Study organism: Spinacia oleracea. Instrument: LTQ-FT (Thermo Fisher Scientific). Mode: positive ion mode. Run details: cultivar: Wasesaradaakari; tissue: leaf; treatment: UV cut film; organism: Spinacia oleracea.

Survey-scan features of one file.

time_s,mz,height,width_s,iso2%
2648,759.639,6.0e4,602,-
2679,714.553,3.5e5,71,10
2683,235.181,1.3e5,15,-
2702,770.572,3.5e4,392,-
2758,675.545,4.5e4,145,-
2803,338.342,5.8e4,59,-
2815,753.553,4.1e4,74,-
2821,591.500,4.4e4,69,-
2828,706.540,5.2e4,227,-
2830,932.634,5.9e4,71,17
2834,235.181,1.7e5,89,-
2849,1132.743,3.9e4,468,-
2883,714.509,3.6e4,145,-
2902,717.592,4.6e4,645,-
2928,496.341,9.6e4,59,-
3008,308.001,3.4e4,58,-
3031,808.587,4.3e4,214,18
3033,609.282,5.3e5,19,6
3033,376.038,2.8e5,2039,99
3033,235.181,2.1e5,43,-
3033,1139.656,1.2e5,391,27
3033,380.033,7.6e4,2126,11
3034,619.437,4.2e4,10,-
3036,308.001,4.5e4,42,91
3047,309.998,3.5e4,34,-
3066,619.437,8.0e4,11,10
3080,398.233,3.6e4,11,-
3086,585.453,6.8e4,34,-
3089,879.729,4.0e4,35,-
3093,601.427,3.0e4,14,-
3096,880.731,3.1e4,32,-
3104,308.001,4.7e4,45,84
3107,235.181,1.7e5,9,-
3112,308.001,4.2e4,30,-
3123,235.181,1.7e5,9,-
3128,309.998,3.8e4,19,-
3130,235.181,2.1e5,182,-
3157,309.998,3.7e4,42,-
3160,607.257,5.0e4,12,-
3167,1123.680,4.9e5,269,22
3187,309.998,3.4e4,16,-
3201,599.411,2.7e5,16,9
3201,617.421,7.5e4,16,10
3210,308.001,3.3e4,11,-
3219,601.427,7.0e4,15,10
3223,615.406,2.9e4,16,-
3241,583.416,4.3e4,40,-
3244,308.001,3.1e4,44,-
3271,927.590,3.7e4,38,-
3275,747.506,3.8e4,32,-
3275,586.456,3.4e4,32,-
3283,585.453,8.5e4,32,-
3285,1132.743,6.4e4,34,26
3294,926.587,6.6e4,38,-
3304,810.416,1.5e6,19,-
3304,540.614,4.4e5,6,-
3304,308.001,2.9e5,8,97
3304,1101.701,2.5e5,8,21
3304,235.181,1.9e5,6,-
3304,350.118,8.7e4,8,-
3304,311.995,7.6e4,10,-
3304,405.207,6.5e4,19,-
3304,1361.268,5.2e4,17,-
3304,405.458,4.9e4,19,-
3304,304.640,4.6e4,12,-
3304,818.415,3.4e4,8,-
3305,609.282,1.6e6,14,5
